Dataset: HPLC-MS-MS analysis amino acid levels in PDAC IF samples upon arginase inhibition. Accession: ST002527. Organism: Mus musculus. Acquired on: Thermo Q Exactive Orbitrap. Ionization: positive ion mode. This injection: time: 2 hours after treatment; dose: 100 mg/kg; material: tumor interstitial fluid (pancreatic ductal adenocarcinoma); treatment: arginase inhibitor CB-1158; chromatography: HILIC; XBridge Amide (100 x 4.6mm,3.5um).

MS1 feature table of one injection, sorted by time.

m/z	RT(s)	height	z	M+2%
307.0951	471	5.5e5	-	-
104.1124	471	5.3e5	-	-
229.1543	471	3.7e5	-	-
124.0955	471	3.6e5	-	-
104.1135	471	3.4e5	-	-
126.0352	471	2.6e5	-	-
61.0286	471	2.6e5	-	-
310.9735	471	2.4e5	-	-
126.0036	471	2.1e5	-	-
294.9998	471	2.0e5	-	-
411.1167	471	1.9e5	-	-
103.6133	471	1.5e5	-	-
203.9315	471	1.3e5	-	-
76.0878	471	1.2e5	-	-
413.9945	471	1.1e5	-	-
60.0809	471	1.1e5	-	-
223.0579	471	1.1e5	-	-
332.2206	471	9.6e4	-	-
286.9976	471	8.4e4	-	-
246.0215	472	8.1e5	-	-
126.0146	472	6.6e5	-	-
168.0435	472	3.4e5	-	-
124.1047	472	2.8e5	-	-
198.0870	472	2.7e5	-	-
125.1063	472	2.1e5	-	-
73.0841	472	1.9e5	-	-
245.0963	472	1.2e5	-	-
288.9831	472	9.7e4	-	-
130.1586	472	8.9e4	-	-
174.1124	472	7.8e4	-	-
493.1291	474	7.6e5	-	-
126.0372	474	5.1e5	-	-
330.0092	474	4.9e5	-	-
105.1130	474	4.8e5	-	-
125.9690	474	4.7e5	-	-
104.1189	474	4.3e5	-	-
104.0682	474	3.5e5	-	-
306.0480	474	2.8e5	-	-
104.1147	474	2.7e5	-	-
265.0161	474	2.2e5	-	-
165.1263	474	2.1e5	-	-
126.0092	474	2.0e5	-	-
165.9730	474	1.9e5	-	-
204.9950	474	1.9e5	-	-
499.1429	474	1.4e5	-	-
230.0439	474	1.1e5	-	-
112.0502	474	7.5e4	-	-
125.9841	475	2.3e5	-	-
126.0074	475	1.8e5	-	-
147.1172	475	1.1e5	-	-
415.0089	475	1.1e5	-	-
186.0541	475	9.7e4	-	-
164.9771	475	9.4e4	-	-
404.2057	475	8.2e4	-	-
96.0805	475	7.7e4	-	-
64.9688	475	7.2e4	-	-
471.3534	475	5.5e4	-	-
257.1159	477	1.4e5	-	-
184.0749	477	1.1e5	-	-
62.7580	477	5.3e4	-	-
189.0300	478	5.7e5	-	-
416.0030	478	3.3e5	-	-
270.0097	478	3.2e5	-	-
395.0231	478	3.2e5	-	-
80.9636	478	2.2e5	-	-
185.0586	478	1.9e5	-	-
332.5164	478	1.7e5	-	-
399.0346	478	1.4e5	-	-
144.0479	478	1.4e5	-	-
447.3454	478	1.3e5	-	-
334.1388	478	1.2e5	-	-
264.1332	478	1.2e5	-	-
271.0074	478	1.1e5	-	-
287.0479	478	8.9e4	-	-
396.0216	478	8.8e4	-	-
380.0418	478	6.7e4	-	-
273.0180	479	5.6e5	-	-
149.9994	479	3.5e5	-	-
133.0608	479	2.8e5	-	-
288.9917	479	2.7e5	-	-
295.1280	479	2.1e5	-	-
400.0276	479	2.1e5	-	-
122.1337	479	1.8e5	-	-
144.0451	479	1.7e5	-	-
130.0218	479	1.3e5	-	-
249.0946	479	9.3e4	-	-
122.0879	481	8.0e5	1	69
491.1138	481	7.7e5	1	11
116.0761	481	3.5e5	-	-
497.1270	481	3.5e5	-	-
116.0637	481	2.8e5	-	-
116.0559	481	2.7e5	-	-
122.0913	481	2.7e5	-	-
104.1176	481	2.4e5	-	-
149.0069	481	2.1e5	-	-
122.0686	481	2.1e5	-	-
116.0834	481	1.8e5	-	-
183.0429	481	1.2e5	-	-
261.1440	482	6.3e5	-	-
117.0676	482	6.0e5	-	-
